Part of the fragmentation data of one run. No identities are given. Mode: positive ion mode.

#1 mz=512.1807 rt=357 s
(123.0666, 24), (130.0674, 14), (145.0414, 6), (174.0395, 24), (178.0706, 18),
(181.0852, 6), (193.0451, 5), (222.0429, 30), (230.1163, 5), (245.1030, 5),
(261.0992, 7), (275.1149, 6), (291.1450, 100), (292.1488, 16), (510.1699, 16),
(512.1805, 55)

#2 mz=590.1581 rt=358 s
(123.0668, 10), (190.9917, 8), (206.0155, 16), (219.9912, 8), (235.0149, 14),
(238.0014, 6), (253.0250, 14), (266.9862, 10), (282.0103, 9), (291.1452, 100),
(292.1494, 17), (300.0204, 39), (590.1580, 77)

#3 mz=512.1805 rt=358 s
(123.0665, 23), (130.0675, 15), (145.0415, 6), (174.0396, 25), (178.0708, 17),
(181.0863, 5), (193.0449, 6), (222.0429, 31), (230.1168, 6), (245.1037, 5),
(261.0986, 9), (275.1145, 6), (291.1451, 100), (292.1484, 14), (510.1694, 14),
(512.1801, 55)

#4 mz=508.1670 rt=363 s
(123.0665, 15), (130.0676, 10), (174.0392, 18), (178.0710, 17), (181.0856, 11),
(191.0287, 10), (222.0433, 24), (275.1152, 8), (291.1454, 100), (292.1483, 8),
(324.0753, 12), (362.1439, 8), (404.1301, 9), (417.0969, 8), (419.1482, 10),
(420.1569, 8), (448.1470, 8), (508.1665, 68)

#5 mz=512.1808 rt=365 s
(123.0663, 21), (130.0674, 13), (145.0411, 6), (174.0393, 25), (178.0707, 18),
(181.0856, 5), (193.0444, 6), (222.0427, 30), (230.1159, 6), (245.1031, 5),
(261.0982, 7), (275.1140, 6), (291.1449, 100), (292.1477, 16), (512.1801, 73)

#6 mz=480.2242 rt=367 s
(123.0669, 10), (130.0647, 7), (144.0822, 6), (181.0854, 15), (190.0342, 7),
(230.1165, 6), (245.1029, 6), (261.0979, 8), (275.1137, 8), (278.0885, 24),
(291.1460, 100), (292.1480, 17), (333.1568, 11), (363.1651, 14), (448.1469, 8),
(478.1553, 18), (478.1920, 22), (480.2229, 13)

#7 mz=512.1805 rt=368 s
(123.0664, 21), (130.0673, 13), (145.0411, 6), (174.0394, 26), (178.0707, 18),
(181.0857, 5), (193.0445, 6), (222.0428, 31), (230.1160, 6), (245.1034, 4),
(261.0982, 8), (275.1142, 6), (291.1451, 100), (292.1481, 17), (510.1674, 4),
(512.1805, 73)

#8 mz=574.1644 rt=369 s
(70.0649, 4), (123.0661, 5), (250.9915, 44), (252.9867, 4), (266.0162, 9),
(269.0041, 7), (284.0259, 63), (286.0211, 8), (291.1449, 100), (292.1495, 13),
(574.1624, 58)

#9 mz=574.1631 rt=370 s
(123.0657, 5), (250.9919, 33), (252.9890, 5), (266.0147, 9), (269.0034, 7),
(284.0259, 55), (286.0229, 5), (291.1451, 100), (292.1494, 17), (572.3437, 5),
(574.1626, 52)

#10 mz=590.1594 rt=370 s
(206.0162, 5), (266.9862, 53), (268.9826, 7), (282.0097, 13), (284.9965, 33),
(291.1450, 100), (292.1477, 20), (300.0214, 25), (590.1587, 76)

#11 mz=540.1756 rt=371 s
(123.0660, 4), (181.0856, 22), (222.0448, 4), (232.0968, 6), (245.0341, 4),
(252.0531, 7), (291.1454, 38), (322.0607, 32), (325.0476, 9), (446.1298, 5),
(448.1320, 6), (463.1202, 29), (464.1296, 9), (478.1096, 5), (492.1179, 22),
(493.1239, 7), (525.1525, 14), (540.1754, 100)

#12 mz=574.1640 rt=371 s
(123.0667, 7), (250.9912, 42), (251.9968, 5), (252.9885, 6), (266.0146, 8),
(269.0027, 5), (284.0255, 63), (286.0213, 6), (291.1450, 100), (292.1484, 14),
(574.1627, 63)

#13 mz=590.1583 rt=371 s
(123.0670, 5), (266.9866, 53), (268.9807, 5), (269.9763, 5), (282.0101, 14),
(284.9975, 28), (291.1453, 100), (292.1480, 12), (300.0212, 29), (590.1583, 61)

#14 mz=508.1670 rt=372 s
(123.0666, 17), (174.0408, 14), (181.0858, 43), (191.0289, 10), (222.0428, 16),
(261.0647, 10), (291.1457, 80), (309.0532, 13), (324.0765, 82), (404.1298, 17),
(415.1717, 15), (418.1464, 12), (419.1490, 22), (433.1635, 25), (434.1710, 15),
(481.1682, 14), (506.1618, 10), (508.1671, 100)

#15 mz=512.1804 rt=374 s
(123.0662, 22), (130.0674, 13), (145.0411, 6), (174.0396, 25), (178.0705, 17),
(181.0856, 15), (193.0450, 5), (222.0427, 29), (230.1167, 6), (245.1036, 5),
(261.0979, 7), (275.1141, 7), (291.1449, 100), (292.1479, 15), (324.0761, 18),
(433.1649, 5), (510.1651, 36), (512.1797, 57)

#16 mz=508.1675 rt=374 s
(123.0664, 11), (181.0854, 42), (191.0281, 11), (222.0423, 9), (261.0637, 9),
(291.1455, 49), (309.0536, 16), (324.0760, 65), (404.1281, 15), (417.0965, 11),
(418.1441, 12), (419.1484, 20), (433.1248, 8), (433.1620, 23), (434.1719, 18),
(447.1424, 17), (481.1657, 16), (508.1667, 100)

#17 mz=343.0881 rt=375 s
(294.0816, 6), (295.0852, 84), (310.1079, 13), (328.0638, 23), (343.0875, 100)

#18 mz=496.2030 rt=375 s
(72.0699, 5), (123.0665, 22), (129.0648, 5), (130.0676, 71), (131.0753, 16),
(175.0521, 8), (206.0662, 22), (261.0985, 7), (275.1143, 7), (291.1451, 100),
(292.1482, 11), (478.1563, 12), (494.1901, 9), (496.2034, 83)

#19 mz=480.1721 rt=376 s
(103.0204, 8), (115.0030, 6), (123.0662, 44), (161.0365, 18), (181.0858, 25),
(190.0343, 54), (230.1152, 9), (245.1033, 11), (261.0997, 11), (275.1139, 15),
(278.0881, 45), (279.0910, 5), (291.1445, 86), (292.1476, 13), (448.1438, 14),
(478.1547, 7), (478.1935, 41), (480.1722, 100)

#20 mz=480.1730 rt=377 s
(103.0211, 9), (114.0270, 5), (115.0035, 13), (123.0666, 43), (161.0357, 21),
(181.0869, 12), (190.0344, 59), (230.1155, 9), (245.1037, 9), (261.0990, 9),
(275.1154, 9), (278.0894, 36), (291.1454, 97), (292.1486, 11), (448.1461, 8),
(478.1614, 8), (478.1939, 26), (480.1729, 100)

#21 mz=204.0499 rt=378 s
(83.0646, 5), (98.0498, 5), (101.0237, 13), (113.0735, 18), (114.0276, 31),
(115.0032, 17), (116.0426, 6), (118.0312, 5), (146.0537, 14), (175.0519, 100),
(204.0503, 20)

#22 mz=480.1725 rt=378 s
(103.0210, 7), (115.0033, 9), (123.0664, 45), (161.0362, 20), (181.0855, 12),
(190.0343, 64), (230.1160, 7), (245.1028, 7), (261.0990, 13), (275.1130, 10),
(276.1209, 6), (278.0881, 23), (291.1452, 95), (292.1475, 13), (417.0963, 5),
(448.1471, 6), (478.1931, 17), (480.1715, 100)

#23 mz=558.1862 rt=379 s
(123.0663, 4), (204.0501, 5), (205.0582, 4), (250.0378, 5), (253.0246, 12),
(268.0482, 66), (270.0456, 4), (291.1449, 100), (292.1479, 15), (558.1857, 22)

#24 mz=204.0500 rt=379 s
(69.0525, 4), (83.0646, 9), (87.9849, 4), (98.0507, 8), (101.0237, 19),
(102.0310, 8), (113.0736, 30), (114.0273, 48), (115.0029, 16), (116.0434, 8),
(118.0315, 16), (131.0295, 5), (146.0537, 19), (175.0520, 100), (204.0501, 23)

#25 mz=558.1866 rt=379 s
(205.0583, 4), (253.0248, 9), (268.0484, 66), (291.1451, 100), (292.1484, 14),
(558.1866, 20)

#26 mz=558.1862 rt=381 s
(123.0664, 4), (204.0506, 6), (205.0585, 6), (250.0384, 5), (253.0247, 11),
(268.0486, 75), (269.0518, 4), (270.0455, 4), (291.1454, 100), (292.1489, 19),
(558.1855, 18)

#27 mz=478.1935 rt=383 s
(123.0665, 8), (181.0858, 36), (190.0345, 12), (215.0778, 7), (232.0970, 6),
(278.0883, 100), (279.0906, 8), (291.1451, 20), (478.1930, 50)

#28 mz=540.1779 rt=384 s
(181.0859, 27), (220.0281, 8), (232.0948, 5), (252.0532, 10), (291.1454, 32),
(308.0446, 5), (322.0599, 30), (418.1420, 5), (492.1169, 5), (525.1542, 13),
(540.1766, 100)

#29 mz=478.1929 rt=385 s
(123.0664, 8), (181.0858, 36), (190.0345, 12), (215.0775, 6), (232.0969, 6),
(263.0648, 4), (278.0884, 100), (279.0905, 8), (291.1451, 20), (478.1928, 48)

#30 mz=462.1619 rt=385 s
(231.0732, 2), (294.0835, 5), (295.0888, 2), (400.1262, 4), (401.1327, 12),
(402.1359, 2), (404.1201, 6), (416.1200, 9), (417.1241, 2), (418.1355, 4),
(428.1205, 7), (429.1247, 2), (432.1150, 24), (433.1194, 4), (446.1308, 17),
(447.1359, 7), (448.1372, 1), (462.1614, 100)

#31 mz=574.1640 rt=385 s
(123.0661, 5), (249.9855, 4), (250.9913, 43), (252.9882, 4), (266.0153, 10),
(269.0016, 7), (284.0256, 67), (285.0265, 4), (286.0206, 5), (291.1452, 100),
(292.1478, 14), (574.1632, 60)

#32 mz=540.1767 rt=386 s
(181.0861, 34), (189.0670, 4), (230.0817, 5), (232.0982, 7), (259.0483, 5),
(274.0375, 3), (291.1460, 9), (308.0450, 6), (322.0600, 31), (323.0596, 3),
(325.0461, 4), (460.0938, 4), (480.1160, 6), (494.1346, 8), (510.1302, 6),
(525.1528, 19), (526.1570, 3), (540.1755, 100)

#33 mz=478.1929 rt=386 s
(115.0033, 6), (123.0665, 21), (161.0363, 9), (181.0859, 40), (190.0345, 29),
(215.0776, 7), (232.0967, 7), (261.0976, 5), (275.1145, 5), (278.0884, 100),
(279.0909, 7), (291.1452, 45), (448.1454, 5), (478.1921, 75)

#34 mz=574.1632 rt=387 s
(123.0666, 5), (250.9918, 38), (251.9962, 4), (266.0154, 8), (269.0023, 5),
(284.0258, 62), (286.0233, 5), (291.1453, 100), (292.1487, 14), (574.1627, 52)

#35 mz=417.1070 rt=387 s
(270.0413, 13), (285.0656, 100), (286.0639, 11), (287.0615, 7), (417.1053, 5)

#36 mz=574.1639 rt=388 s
(123.0659, 5), (250.9918, 41), (266.0153, 10), (269.0019, 6), (284.0257, 58),
(286.0220, 6), (291.1452, 100), (292.1484, 16), (574.1632, 59)

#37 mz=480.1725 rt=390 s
(103.0204, 8), (114.0273, 6), (115.0030, 11), (123.0663, 50), (161.0362, 24),
(181.0855, 13), (190.0344, 66), (230.1159, 9), (245.1033, 8), (261.0985, 13),
(275.1136, 11), (278.0882, 23), (291.1449, 100), (292.1475, 14), (362.1442, 5),
(448.1464, 6), (478.1918, 18), (480.1717, 90)

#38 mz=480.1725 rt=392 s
(103.0210, 9), (114.0280, 6), (115.0031, 10), (123.0665, 53), (161.0362, 23),
(181.0864, 10), (190.0346, 68), (230.1159, 8), (245.1035, 10), (261.0981, 12),
(275.1139, 12), (276.1209, 5), (278.0879, 14), (291.1453, 100), (292.1483, 15),
(448.1463, 9), (478.1941, 17), (480.1719, 84)

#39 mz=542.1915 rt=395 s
(123.0664, 7), (189.0676, 36), (218.0664, 5), (252.0533, 46), (291.1450, 100),
(292.1481, 15), (540.1747, 5), (542.1891, 17)

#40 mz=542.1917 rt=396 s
(123.0662, 10), (189.0675, 45), (218.0664, 7), (237.0308, 5), (252.0535, 46),
(291.1450, 100), (292.1485, 17), (540.1745, 5), (542.1901, 15)

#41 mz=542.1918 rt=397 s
(123.0662, 9), (189.0674, 45), (218.0661, 7), (223.0561, 4), (237.0298, 5),
(252.0535, 50), (291.1451, 100), (292.1486, 15), (540.1730, 8), (542.1895, 15)

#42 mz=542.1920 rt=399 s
(123.0666, 5), (181.0853, 9), (189.0678, 32), (218.0657, 5), (252.0534, 41),
(291.1453, 100), (292.1475, 15), (322.0609, 5), (540.1762, 26), (542.1909, 17)

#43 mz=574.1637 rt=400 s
(123.0666, 6), (250.9917, 41), (251.9959, 4), (252.9872, 4), (266.0150, 9),
(269.0030, 6), (284.0258, 61), (286.0217, 6), (291.1451, 100), (292.1486, 14),
(574.1625, 52)

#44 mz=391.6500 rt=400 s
(123.0666, 36), (230.1161, 11), (245.1026, 12), (259.1186, 4), (261.0985, 18),
(275.1131, 13), (276.1189, 4), (291.1454, 100), (292.1480, 16), (345.0568, 8)

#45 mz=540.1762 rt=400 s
(181.0854, 19), (189.0672, 7), (232.0979, 7), (252.0536, 9), (291.1454, 22),
(322.0597, 17), (325.0464, 7), (399.1777, 4), (432.1516, 4), (460.1476, 12),
(463.1212, 16), (464.1234, 3), (465.1353, 4), (477.1289, 3), (492.1182, 16),
(493.1227, 5), (525.1502, 6), (540.1743, 100)

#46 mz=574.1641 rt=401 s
(123.0665, 6), (250.9913, 37), (266.0154, 8), (269.0024, 5), (284.0255, 62),
(286.0215, 5), (291.1451, 100), (292.1486, 15), (574.1628, 54)

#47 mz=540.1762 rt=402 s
(181.0863, 16), (189.0685, 3), (232.0961, 7), (252.0532, 5), (291.1454, 10),
(322.0612, 19), (325.0473, 8), (340.0719, 3), (399.1769, 5), (460.1460, 14),
(463.1209, 16), (465.1347, 5), (477.1301, 3), (478.1028, 4), (492.1188, 16),
(493.1221, 5), (525.1526, 8), (540.1750, 100)

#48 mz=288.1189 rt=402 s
(98.0793, 7), (113.0735, 9), (114.0272, 26), (115.0046, 6), (118.0302, 5),
(130.0670, 9), (146.0534, 8), (175.0519, 100), (204.0503, 62), (206.0662, 6),
(256.0916, 16), (288.1192, 37)

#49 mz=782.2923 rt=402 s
(324.0757, 10), (477.1309, 6), (492.1544, 100), (493.1579, 21), (494.1525, 12),
(782.2903, 54)

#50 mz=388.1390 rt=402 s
(123.0664, 34), (181.0858, 7), (230.1162, 15), (245.1028, 13), (261.0978, 22),
(275.1131, 15), (291.1448, 100), (292.1455, 6), (388.1370, 10)

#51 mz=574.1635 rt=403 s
(123.0665, 5), (250.9911, 38), (266.0148, 8), (269.0023, 5), (284.0255, 61),
(286.0223, 5), (291.1451, 100), (292.1485, 15), (574.1627, 57)

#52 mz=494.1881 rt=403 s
(114.0273, 14), (115.0032, 6), (175.0517, 100), (181.0857, 12), (204.0501, 21),
(494.1875, 70)

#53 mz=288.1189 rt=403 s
(98.0795, 6), (113.0733, 9), (114.0273, 28), (115.0034, 8), (118.0313, 5),
(146.0539, 11), (175.0518, 100), (176.0533, 5), (204.0502, 64), (256.0930, 13),
(288.1190, 44)

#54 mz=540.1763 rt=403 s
(181.0855, 18), (182.0899, 3), (232.0967, 6), (245.0328, 3), (252.0536, 4),
(291.1447, 13), (322.0598, 19), (325.0456, 6), (399.1767, 6), (460.1459, 17),
(463.1201, 18), (492.1194, 15), (493.1205, 5), (508.1500, 3), (525.1511, 6),
(540.1752, 100)

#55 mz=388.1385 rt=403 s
(123.0665, 40), (229.1085, 4), (230.1152, 10), (245.1036, 15), (261.0985, 20),
(275.1144, 18), (291.1450, 100), (292.1478, 7), (388.1377, 8)

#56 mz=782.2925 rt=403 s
(181.0862, 5), (324.0746, 10), (477.1309, 5), (492.1541, 100), (493.1577, 20),
(494.1528, 8), (782.2909, 50)

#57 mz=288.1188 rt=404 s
(98.0790, 5), (113.0732, 9), (114.0272, 32), (115.0034, 8), (118.0307, 6),
(146.0534, 10), (175.0516, 100), (176.0554, 4), (204.0498, 46), (256.0922, 12),
(288.1190, 32)

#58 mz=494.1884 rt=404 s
(114.0272, 13), (115.0029, 7), (175.0517, 100), (181.0859, 12), (204.0497, 22),
(494.1871, 67)

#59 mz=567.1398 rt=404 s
(123.0660, 5), (243.9679, 38), (244.9706, 6), (258.9910, 8), (261.9793, 6),
(277.0021, 59), (278.0043, 7), (278.9990, 5), (291.1449, 100), (292.1477, 14),
(567.1385, 49)

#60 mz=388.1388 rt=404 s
(123.0664, 33), (137.0817, 5), (230.1160, 11), (245.1029, 16), (261.0982, 20),
(275.1148, 18), (291.1453, 100), (388.1383, 12)

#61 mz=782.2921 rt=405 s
(181.0866, 6), (324.0764, 9), (477.1298, 6), (492.1545, 100), (493.1574, 18),
(494.1525, 8), (782.2917, 47)

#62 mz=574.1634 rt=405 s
(123.0664, 5), (250.9914, 42), (266.0148, 9), (269.0019, 7), (284.0255, 66),
(286.0216, 6), (291.1450, 100), (292.1479, 16), (574.1631, 49)

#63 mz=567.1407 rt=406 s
(123.0665, 4), (243.9682, 39), (244.9711, 6), (258.9921, 8), (261.9792, 6),
(277.0026, 63), (278.0057, 8), (278.9980, 6), (291.1452, 100), (292.1476, 14),
(567.1396, 53)

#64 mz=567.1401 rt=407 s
(123.0664, 7), (243.9679, 40), (244.9732, 7), (258.9940, 7), (261.9791, 7),
(277.0018, 58), (278.0059, 6), (279.0006, 6), (291.1454, 100), (292.1477, 16),
(567.1384, 45)

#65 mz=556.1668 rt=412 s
(251.0095, 6), (266.0333, 7), (362.1471, 5), (404.1301, 5), (418.1463, 3),
(447.1383, 8), (448.1487, 6), (449.1557, 4), (476.1235, 7), (477.1226, 3),
(479.0992, 6), (481.1305, 5), (495.1455, 10), (508.0959, 13), (508.1661, 5),
(526.1224, 3), (538.1439, 11), (556.1664, 100)

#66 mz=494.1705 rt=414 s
(400.1613, 16), (401.1628, 2), (416.1581, 3), (418.1176, 7), (432.1349, 2),
(433.1408, 5), (436.1288, 5), (448.1284, 3), (449.1000, 3), (450.1438, 3),
(460.1277, 6), (464.1236, 44), (465.1266, 8), (466.1230, 3), (478.1392, 15),
(479.1459, 18), (480.1467, 3), (494.1696, 100)

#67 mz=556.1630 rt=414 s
(251.0103, 4), (362.1459, 3), (404.1276, 4), (418.1414, 2), (419.1499, 3),
(420.1599, 3), (444.1524, 3), (447.1331, 7), (476.1235, 8), (479.0981, 5),
(481.1321, 3), (495.1465, 6), (508.0948, 15), (508.1657, 4), (509.0985, 5),
(538.1419, 17), (539.1436, 3), (556.1617, 100)

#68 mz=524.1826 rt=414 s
(181.0858, 48), (182.0891, 5), (232.0976, 9), (261.0660, 9), (309.0528, 14),
(324.0762, 86), (325.0779, 8), (326.0712, 5), (492.1541, 4), (524.1826, 100)

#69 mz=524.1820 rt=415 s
(181.0858, 53), (182.0895, 4), (232.0961, 9), (261.0649, 11), (309.0528, 15),
(324.0757, 97), (325.0777, 10), (326.0717, 5), (524.1813, 100)

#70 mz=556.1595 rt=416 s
(291.1472, 4), (362.1451, 4), (476.1237, 8), (479.0965, 7), (508.0970, 16),
(538.1417, 21), (539.1439, 4), (556.1583, 100)

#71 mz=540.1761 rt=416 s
(181.0861, 13), (232.0961, 5), (291.1455, 6), (322.0602, 17), (325.0480, 8),
(340.0695, 4), (399.1782, 6), (460.1450, 11), (463.1205, 14), (465.1337, 5),
(492.1182, 16), (493.1214, 4), (525.1522, 7), (540.1749, 100)

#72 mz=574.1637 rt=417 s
(123.0665, 5), (250.9914, 36), (266.0140, 4), (269.0004, 6), (284.0260, 56),
(291.1452, 100), (292.1478, 16), (572.1459, 7), (574.1619, 49)

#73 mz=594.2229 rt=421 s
(181.0856, 33), (182.0892, 3), (232.0976, 8), (261.0665, 8), (309.0521, 3),
(313.0865, 3), (324.0753, 51), (325.0793, 4), (326.0725, 3), (419.1472, 4),
(433.1638, 7), (434.1698, 9), (481.1672, 15), (482.1673, 4), (492.1526, 8),
(510.1641, 18), (511.1668, 4), (594.2219, 100)

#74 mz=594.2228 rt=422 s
(181.0854, 38), (182.0878, 3), (232.0979, 7), (261.0649, 10), (324.0755, 60),
(325.0780, 5), (326.0708, 4), (419.1451, 3), (433.1621, 7), (434.1708, 8),
(481.1669, 15), (492.1552, 8), (510.1651, 15), (511.1670, 4), (594.2214, 100)

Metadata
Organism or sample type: Burkholderia cenocepacia
Mass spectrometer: impact II
Method: positive mode, impact II
Genotype: hmgA mutant (pyomelanin-producing)
Strain: K56-2
Extract: ethyl acetate
Medium: M9 minimal medium
Data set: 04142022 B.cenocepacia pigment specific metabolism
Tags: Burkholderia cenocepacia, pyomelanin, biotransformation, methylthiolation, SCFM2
